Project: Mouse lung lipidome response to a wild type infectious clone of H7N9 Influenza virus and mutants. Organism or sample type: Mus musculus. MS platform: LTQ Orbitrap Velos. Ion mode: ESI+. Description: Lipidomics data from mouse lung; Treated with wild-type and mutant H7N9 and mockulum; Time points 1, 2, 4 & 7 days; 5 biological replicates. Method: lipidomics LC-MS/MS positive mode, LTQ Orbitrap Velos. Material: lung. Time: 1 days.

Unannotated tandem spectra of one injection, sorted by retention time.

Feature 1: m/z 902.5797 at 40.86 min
113.9308 6
184.0735 15
230.0280 5
258.1391 5
286.9899 100
291.8804 7
304.9955 7
407.2363 6
437.2079 7
605.7535 6
662.9236 6
766.4545 8
815.4488 21
858.2137 6

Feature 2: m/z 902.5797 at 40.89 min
286.9412 100
287.7029 3
455.4178 11
456.4383 6
469.3622 15
470.4059 22
564.3603 3
574.3653 5
599.2870 5
603.6926 8
613.5903 3
639.5417 8
642.6508 5
647.1691 12
648.1555 5
659.4120 3
709.4594 2
717.8152 6
729.2430 5
756.8114 3
765.5238 8
766.6117 5
781.5734 3
783.8232 3
815.4937 21
816.4911 3
817.4863 7
842.6942 5
843.7960 2
844.6487 7
867.8231 2
868.5592 3
873.4347 4
884.7107 26
885.6588 9
902.5841 25

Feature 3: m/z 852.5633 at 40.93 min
184.1452 9
231.0605 12
287.2423 24
341.3376 12
385.3906 11
386.2115 9
387.2143 13
477.5004 10
525.1693 17
597.1835 8
620.7628 9
623.6805 27
650.6094 10
667.3080 8
668.6866 79
695.0962 20
699.5811 17
705.5265 14
723.6533 14
737.6147 9
752.5266 16
757.5923 9
765.5320 18
766.5432 24
767.5592 9
768.6110 14
779.5581 12
780.4484 10
790.5408 17
793.6188 25
794.7183 11
795.6591 50
810.8289 9
811.7244 12
835.6519 100
836.6930 23

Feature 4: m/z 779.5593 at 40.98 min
184.0343 11
231.0046 14
287.0204 6
339.2183 7
361.4130 13
381.2902 7
387.0297 7
390.3137 8
416.3877 11
443.0984 6
449.1965 7
523.2032 9
525.0652 62
592.4965 9
593.4954 8
594.5487 17
615.4984 8
625.4055 74
651.5046 8
655.7241 13
680.6217 7
681.7087 7
692.4354 15
693.8403 10
698.5807 12
704.4613 7
705.7427 7
716.6672 32
719.5736 20
721.4927 14
734.5542 10
735.5916 9
737.4751 9
747.5317 24
761.5297 100
762.6450 16

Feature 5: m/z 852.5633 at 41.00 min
184.0559 9
255.2390 8
341.3890 11
386.1594 20
429.2370 8
463.3190 9
523.2165 25
548.4350 7
566.2665 8
579.5566 11
599.6447 10
645.6892 8
649.6870 10
653.7036 17
666.6636 13
667.5482 100
668.3772 10
672.4928 11
683.7325 11
716.2909 8
739.0042 9
751.5829 17
754.5862 13
765.5592 44
766.5225 8
767.5652 47
771.7556 8
774.5955 9
780.4197 14
789.6680 10
792.3892 14
793.4838 23
794.7179 33
817.7084 15
834.5588 77
835.5723 15

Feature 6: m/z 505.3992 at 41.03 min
151.1148 9
177.0368 10
190.1231 10
223.1330 8
281.1255 23
283.0668 31
286.1188 8
305.3330 9
331.8890 10
341.2991 18
353.3905 10
372.1952 10
373.2272 23
378.7105 10
399.9419 27
403.3929 24
406.4555 11
415.2943 18
417.2282 33
431.4585 46
433.2897 28
442.3287 18
446.7332 23
447.4090 30
448.3040 14
459.2982 26
460.3948 94
462.3453 14
468.1899 15
470.1782 10
478.0359 10
485.2778 11
486.7299 12
487.5004 100
488.3802 26
489.2401 15

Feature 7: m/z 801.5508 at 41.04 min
203.1298 6
219.1602 100
560.3906 4
728.3281 8
783.8173 12
784.5964 29

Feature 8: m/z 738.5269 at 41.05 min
187.1753 17
189.2391 16
267.2489 18
269.1763 26
340.2697 32
367.9288 25
375.2458 35
437.3792 19
455.2489 19
456.1915 19
459.3027 16
479.4276 19
502.3553 18
536.3545 24
549.2865 20
553.5094 64
566.5982 40
567.5470 21
572.4453 27
588.7469 15
597.6971 67
602.6077 40
623.6829 19
658.3516 19
662.5309 16
675.6543 55
678.4719 88
680.6165 74
682.5482 35
692.6901 26
693.5095 38
696.2799 22
707.6963 19
719.9614 21
720.6162 100
721.5857 45

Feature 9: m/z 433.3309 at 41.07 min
85.1047 25
127.0681 38
141.0417 57
148.9188 49
210.9060 2
275.0829 100
275.7524 4
289.0634 98
293.1248 19
307.1385 15
320.8708 15
322.8760 11
415.2819 5

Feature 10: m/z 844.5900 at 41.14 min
184.0487 7
339.3414 9
363.3849 7
365.4401 3
505.5164 2
562.5001 4
564.0240 3
600.5922 4
626.5345 3
649.6495 9
658.7836 6
659.6324 100
672.6500 5
703.6787 3
704.4655 2
732.5905 2
757.5243 2
781.6545 5
784.5792 4
785.6932 8
788.5599 15
808.7319 2
809.6127 3
826.5927 15
827.6549 3

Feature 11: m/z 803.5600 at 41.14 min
151.8626 4
156.8172 4
184.0730 100
185.0777 11
219.1740 41
220.1773 33
340.0323 4
560.8773 5
618.5550 7
620.6516 5
748.8633 5
750.6168 5

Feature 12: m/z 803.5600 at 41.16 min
203.0952 5
204.1625 4
219.1192 100
220.1110 86
221.1028 20
505.2875 3
561.1932 3
562.2257 4
617.4319 3
618.5525 8
674.5457 2
729.5659 6
730.4841 14
784.5856 5
785.8884 33
786.5902 53

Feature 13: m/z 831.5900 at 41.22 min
184.0732 29
185.0773 4
207.9981 3
219.1741 100
220.1774 76
221.1807 17
283.0193 3

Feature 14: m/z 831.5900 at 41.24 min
184.0467 7
203.1153 11
204.1942 2
219.0837 100
220.0616 75
221.0893 13
465.4561 2
505.3209 2
506.2343 4
549.6886 2
560.4047 2
587.4937 4
645.6564 6
646.5386 20
657.6899 2
659.6158 4
673.4580 2
729.4943 3
730.6124 5
733.6633 2
744.6045 3
745.5472 3
770.6700 2
771.5186 8
772.5785 2
773.6276 3
775.5372 3
785.8712 3
786.6628 10
795.8243 3
812.5950 3
813.7495 19
831.5938 9

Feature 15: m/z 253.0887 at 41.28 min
109.1261 5
123.1047 6
124.9776 2
132.9699 2
135.0958 2
141.0739 3
151.1183 2
153.0639 3
155.0852 3
161.1625 3
165.1262 3
168.9543 11
175.1182 6
177.0384 3
179.1574 4
189.1518 4
191.1485 3
193.0826 16
194.9887 72
197.1108 8
207.1688 11
209.0533 2
210.9161 94
217.1692 22
225.2224 7
235.1064 100

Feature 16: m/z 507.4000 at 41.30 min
195.1275 8
211.0199 5
222.9571 5
224.9879 14
249.2133 4
253.0950 12
302.2299 4
369.1003 4
371.3101 3
377.2758 6
393.1438 4
403.0393 6
409.4714 6
415.1598 5
418.2394 5
419.2742 9
420.2592 5
431.4536 3
433.3549 9
438.7574 4
443.4380 6
447.3656 30
448.3619 23
449.2220 7
450.2581 3
461.4738 20
462.3504 96
463.1923 5
471.4214 14
472.3337 3
474.9211 5
477.4177 8
489.3615 100
490.3505 29
491.1603 9
498.3692 5

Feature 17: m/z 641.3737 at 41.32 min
194.9308 100
195.9726 20
223.1816 6
281.0239 21
283.0826 10
297.1429 15
297.9904 8
299.0825 6
309.1477 8
339.2989 7
355.0933 22
357.0991 11
371.1035 42
372.1542 8
409.3305 6
444.0078 8
445.1657 17
451.3670 7
497.5865 6
502.6877 6
521.2778 6
537.4240 8
543.4688 6
544.5405 6
561.6519 13
565.1810 8
579.3996 35
583.4666 7
584.5670 14
589.6000 6
593.1450 92
596.1476 8
597.2300 18
607.1358 9
624.3390 48
625.3840 35

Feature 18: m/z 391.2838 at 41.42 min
113.0490 36
148.9781 93
167.0576 22
233.1306 3
261.0147 25
279.1183 100
373.3625 7

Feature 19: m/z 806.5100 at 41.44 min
152.0066 62
184.0732 34
219.1742 52
241.1562 44
370.1737 100
588.3401 36
806.5071 88

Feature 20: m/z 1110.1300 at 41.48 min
291.2675 22
325.2409 22
485.4296 23
563.0852 45
610.7118 26
631.3848 25
712.3756 36
744.3025 45
748.5728 23
753.5425 29
868.5470 26
872.6134 33
885.9280 30
886.8064 55
895.4761 34
912.6228 24
941.8213 35
963.5389 32
977.9633 22
980.8140 29
982.5446 28
989.1750 22
997.5934 25
1012.4435 42
1014.5596 24
1021.8955 27
1033.5653 41
1034.7374 40
1036.8905 59
1050.0900 24
1051.5044 48
1052.6750 44
1072.6694 36
1076.2407 26
1092.7451 100
1093.9043 28

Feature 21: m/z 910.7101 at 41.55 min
283.0135 18
341.0432 11
431.1448 11
463.3964 12
515.4592 11
575.6707 10
605.9846 11
623.5670 10
626.3845 17
628.4889 18
639.7538 13
648.5551 45
649.5826 67
650.6300 100
651.6408 27
654.2745 10
711.6632 12
725.6952 27
737.7181 11
740.5123 13
765.4572 31
775.5542 13
793.1377 11
811.8632 12
812.7543 16
816.6809 11
820.9347 16
823.6730 20
836.6703 11
847.4441 11
850.6958 20
851.4026 12
852.5842 18
854.3845 19
892.6493 49
893.5806 22

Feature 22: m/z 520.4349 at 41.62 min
123.1506 9
125.1336 6
151.1804 5
155.2015 6
171.0753 4
181.0542 9
217.2644 5
239.2379 5
264.2468 5
269.1603 9
280.8467 7
285.2121 8
297.1432 9
321.1520 5
331.1957 8
384.2644 7
390.3424 6
403.4753 5
415.4694 7
418.4764 5
419.4079 12
439.3503 9
447.5037 23
457.3446 23
461.5005 4
462.4812 15
464.4234 5
472.9321 4
475.4021 100
476.3194 7
479.2417 9
502.3456 96
503.4754 65
504.2569 13
505.1777 16
511.0768 5

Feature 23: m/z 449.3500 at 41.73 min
86.0911 19
99.0722 26
100.1296 17
141.0585 95
142.0717 85
143.0566 19
148.9622 5
150.0454 4
166.9834 2
287.3295 2
289.0913 40
290.1552 97
291.1559 100
293.2432 2
307.2007 16
308.1769 49
309.1678 54
313.3238 8
393.1597 4
404.2307 3
413.4484 2
431.3936 10

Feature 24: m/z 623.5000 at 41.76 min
131.0366 8
143.0538 10
145.0648 12
147.1649 7
149.1183 7
155.1449 8
157.0692 8
159.1159 11
161.0417 9
167.0117 6
169.0241 11
171.1202 11
173.1101 8
183.0156 14
185.1213 12
187.0982 9
197.1311 6
199.1709 12
201.1516 12
209.1726 7
211.1586 7
213.1374 10
225.1595 9
239.1699 20
241.1926 7
267.2375 8
293.2372 13
313.2280 100
337.3139 14
367.2241 19
563.3218 14
565.4768 7
567.3121 24
578.5994 11
605.5388 20
623.4984 75

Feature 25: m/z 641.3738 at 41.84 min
194.9468 100
339.3020 3
456.3615 3
560.5445 2
578.5267 4
581.4432 2
583.4871 3
595.5356 2
596.3538 3
623.5034 10
624.4670 6

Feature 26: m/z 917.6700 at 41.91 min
469.3403 54
470.3594 100
471.3418 54
869.4156 2
899.5817 5

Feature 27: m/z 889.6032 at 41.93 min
275.2079 10
425.1681 15
443.4651 27
575.6510 10
579.6476 12
583.6373 10
593.5082 15
604.0796 11
605.5021 19
606.2137 25
607.3251 10
625.5288 9
652.5525 9
701.6091 17
704.7227 100
735.6008 14
745.6359 10
784.7533 14
788.7244 9
791.4694 12
793.6444 18
799.4790 12
802.7217 57
803.7002 12
813.5768 19
815.5815 29
826.5200 14
829.6616 37
831.4951 39
843.7473 14
844.9023 32
851.5864 13
853.6356 15
854.7478 23
871.7827 91
872.8000 11

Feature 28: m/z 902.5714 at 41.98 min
286.9839 100
455.4066 60
456.3526 50
469.4284 54
470.4126 78
485.1684 10
505.5722 14
599.5582 43
600.5693 12
603.6847 36
605.7609 13
616.6172 11
618.3654 10
623.5480 14
625.6277 17
629.6165 14
639.6096 10
642.7603 10
717.8248 34
760.2361 9
791.6056 50
792.5363 9
800.6002 15
801.7405 12
812.8616 12
815.5854 73
816.4204 21
817.4849 75
829.3469 9
842.5692 31
844.7375 11
846.8346 10
857.8596 12
866.3774 15
884.6973 76
885.7231 45

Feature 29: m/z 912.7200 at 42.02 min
351.2875 5
455.2335 5
513.3070 5
544.8318 5
565.3267 7
575.5448 5
582.3953 6
600.3620 5
621.3499 7
624.3715 5
643.9127 8
648.7424 9
649.6317 100
652.5692 14
656.2039 5
657.2864 5
681.5240 6
696.1124 5
696.8702 5
726.5607 5
727.6433 28
773.1399 7
792.5176 25
793.5525 24
802.6833 5
825.5087 24
827.7300 8
831.5875 9
849.5063 22
850.4807 13
853.5422 11
855.5154 10
869.9574 9
883.0901 5
894.6931 36
895.5006 17

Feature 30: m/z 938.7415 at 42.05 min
345.0021 2
495.2725 11
517.2904 3
528.3373 3
613.2812 2
630.6556 2
634.2833 6
636.6213 2
663.6154 2
696.6844 2
701.5516 38
702.4834 100
703.6130 4
704.6158 2
719.6156 4
720.5145 8
728.0597 3
780.6710 3
790.6812 2
791.6273 4
792.5754 14
793.5291 10
849.5865 3
878.9022 4
880.5693 4
881.7450 5
882.7180 7
891.4785 3
920.6895 44
921.7437 5

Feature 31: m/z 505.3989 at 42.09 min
143.1592 6
195.0331 5
217.1723 6
224.1122 8
231.1658 16
236.2804 9
274.1692 16
281.0729 7
282.2186 15
283.1425 31
289.0186 11
297.3212 9
308.1630 23
311.1135 5
329.1941 11
332.2649 11
343.1608 17
346.3672 28
347.3369 16
365.2656 9
384.2446 12
388.3612 7
391.3798 15
402.2506 7
414.3494 23
424.3984 30
442.2796 39
445.4201 6
447.4179 11
459.2028 16
460.3599 97
470.1867 10
487.4044 100
488.4307 9
489.3842 6
503.4444 12

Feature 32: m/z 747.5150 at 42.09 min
106.0206 4
128.0720 4
128.1697 4
184.0733 100
185.0775 11
194.8108 4
194.8230 4
199.8001 5
243.0453 4
406.9594 4
444.8687 4
456.7577 5
596.7279 5
625.9328 5
647.5192 5

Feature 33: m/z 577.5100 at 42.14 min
121.1326 11
123.1662 13
135.0248 14
137.1618 16
147.0815 14
149.0404 15
151.1148 12
161.0916 10
162.1405 9
163.0703 24
164.1827 13
175.0496 12
176.1016 16
177.1377 12
178.1078 12
189.1260 10
191.2239 10
239.1917 55
240.1794 62
241.2909 24
245.3061 19
246.2491 20
247.2137 17
263.1978 63
264.1988 78
265.1948 60
302.3462 10
319.2278 57
320.2699 100
321.2593 80
501.4513 10
502.5562 24
503.5259 43
521.5109 19
559.5834 33
560.5704 10

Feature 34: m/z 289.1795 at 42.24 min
88.1086 4
95.1144 5
106.1251 25
109.0619 5
124.1312 3
135.1356 2
141.1780 5
149.1437 13
151.1666 6
171.1120 6
177.1871 3
179.0125 4
189.1505 9
197.0982 5
207.1173 7
207.7668 8
215.2324 6
216.2718 2
219.2075 6
225.0269 6
226.1562 2
227.2813 2
229.1827 25
231.1808 26
233.2842 8
241.1783 3
243.1512 9
244.3097 13
253.2765 9
257.2338 7
261.3201 16
271.3026 100
272.1893 27
273.2646 2

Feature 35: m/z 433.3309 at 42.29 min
99.0707 12
127.1168 52
141.1237 59
148.9962 29
166.9993 2
209.0735 3
210.9567 3
274.3427 9
275.1542 100
289.0814 96
293.1786 23
307.1883 25
319.0071 4
320.9334 42
321.8744 3
322.9534 25
343.1935 2
370.3936 2
388.3861 3
415.4155 10
416.3980 6

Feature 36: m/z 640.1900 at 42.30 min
101.1035 4
118.8992 3
132.9683 3
195.0297 4
223.0634 35
261.8772 3
270.2991 3
281.0515 37
285.0106 4
297.0819 17
299.0618 43
309.1450 3
355.0699 100
371.1036 9
416.9214 3
447.3087 3

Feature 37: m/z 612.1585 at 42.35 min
135.0886 3
140.0576 3
149.0447 33
150.0456 3
151.0415 5
167.0556 5
219.0352 3
221.0843 40
222.0845 6
223.0653 23
225.0440 12
239.0941 18
240.0958 4
241.0917 7
268.9936 5
281.0509 34
282.0506 7
283.0480 15
285.0094 39
286.0080 13
287.0069 27
299.0623 41
300.0612 8
301.0588 15
316.0523 3
344.9806 6
346.9768 7
355.0698 96
356.0708 40
357.0677 100
402.9851 13
415.0351 5
417.0356 12
420.9930 8
460.7387 3
544.3055 3

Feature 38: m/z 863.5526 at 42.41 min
196.2426 6
208.0023 10
563.4226 8
575.5791 5
579.0939 8
592.6293 5
599.6191 20
600.6295 73
601.6720 10
602.5690 7
603.5841 5
607.1119 5
615.5474 9
619.8038 10
636.5239 6
656.6038 22
678.5801 100
679.4624 6
691.6134 10
715.6949 6
751.2419 7
753.5327 8
761.6140 11
765.6421 20
774.5946 9
776.5513 35
782.6761 6
802.7012 7
803.7113 7
805.1440 24
806.0248 8
818.6422 10
825.5873 10
827.4958 22
845.6986 74
846.6339 26

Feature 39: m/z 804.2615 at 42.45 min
157.8746 4
184.0731 100
185.0772 7
188.8351 4
225.7813 5
230.2393 4
237.8824 4
281.0518 7
284.9672 12
285.0101 5
299.0622 13
301.0752 4
319.9592 4
341.0160 8
355.0692 28
359.0285 9
423.4622 6
447.3479 5
506.0434 6
599.4899 5
619.5317 6
621.4836 8
643.2144 6
657.5417 4

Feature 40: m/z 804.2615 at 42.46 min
184.0478 5
207.0625 4
223.0913 7
264.9980 3
266.9366 7
281.0264 42
281.9609 2
297.0366 14
313.3853 2
337.2061 3
341.0337 12
355.0850 44
371.0784 60
385.4043 2
389.0768 10
415.1259 2
419.3477 4
429.0851 67
445.1198 49
503.0803 100
503.9742 3
519.1656 27
523.2819 12
524.2976 10
593.3857 2
605.7167 3
618.6781 2
619.6475 18
650.5159 2
725.2310 5
740.1147 6
741.1582 69
741.9137 3
745.5560 5
785.6539 13
786.6736 11
